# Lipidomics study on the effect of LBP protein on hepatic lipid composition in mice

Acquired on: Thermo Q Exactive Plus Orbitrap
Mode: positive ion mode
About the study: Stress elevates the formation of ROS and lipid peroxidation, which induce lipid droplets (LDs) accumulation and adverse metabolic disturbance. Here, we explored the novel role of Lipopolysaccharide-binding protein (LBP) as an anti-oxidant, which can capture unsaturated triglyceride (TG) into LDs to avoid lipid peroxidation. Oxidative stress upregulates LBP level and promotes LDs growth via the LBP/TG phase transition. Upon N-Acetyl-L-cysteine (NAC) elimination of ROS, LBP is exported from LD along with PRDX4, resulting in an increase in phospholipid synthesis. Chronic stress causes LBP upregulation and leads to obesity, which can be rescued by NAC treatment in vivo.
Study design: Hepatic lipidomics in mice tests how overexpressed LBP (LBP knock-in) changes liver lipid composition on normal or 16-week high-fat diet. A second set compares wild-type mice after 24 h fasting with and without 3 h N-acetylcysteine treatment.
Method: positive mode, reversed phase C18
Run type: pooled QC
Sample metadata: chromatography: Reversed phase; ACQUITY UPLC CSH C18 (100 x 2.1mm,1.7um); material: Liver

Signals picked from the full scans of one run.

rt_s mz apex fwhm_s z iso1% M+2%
847 563.4469 5.8e5 7 - - -
847 879.7481 5.8e5 11 - - -
847 575.5055 5.5e5 10 - - -
847 495.4067 4.3e5 12 - - -
847 994.7610 4.2e5 16 - - -
847 859.7024 4.2e5 10 - - -
847 482.4071 4.0e5 12 - - -
849 760.6488 9.8e5 10 1 73 -
849 815.6192 5.5e5 14 - - -
849 883.7035 5.3e5 10 - - -
849 821.7061 3.4e5 13 - - -
850 672.6301 4.6e6 7 1 51 -
851 650.6485 5.6e6 7 1 47 13
851 746.6331 1.4e6 7 1 64 -
851 751.5900 1.1e6 5 1 51 -
853 636.6328 9.4e6 7 1 48 11
853 658.6148 7.4e6 7 1 48 11
853 618.6224 3.6e6 7 1 54 14
853 737.7533 8.5e5 4 - - -
853 961.7507 8.2e5 7 1 55 -
853 723.7373 7.2e5 5 - - -
853 822.7213 6.0e5 13 - - -
853 774.6678 3.9e5 5 - - -
854 624.6326 1.1e7 7 1 45 10
854 819.6300 7.0e6 7 1 58 18
854 835.6044 5.6e6 7 1 57 25
854 646.6149 4.3e6 7 1 50 -
854 203.6655 8.1e5 7 - - -
854 905.7675 6.1e5 23 1 56 23
854 887.6189 5.7e5 5 1 44 -
854 203.9163 4.9e5 7 - - -
854 203.6716 4.8e5 5 - - -
854 772.6500 4.4e5 5 - - -
854 614.5776 3.3e5 7 - - -
855 817.6156 2.2e6 9 1 69 -
855 797.6486 1.0e6 7 1 51 -
855 909.7204 9.1e5 19 1 49 34
855 841.6908 6.5e5 8 1 54 -
855 833.5894 4.9e5 10 1 78 -
855 796.6388 4.4e5 7 - - -
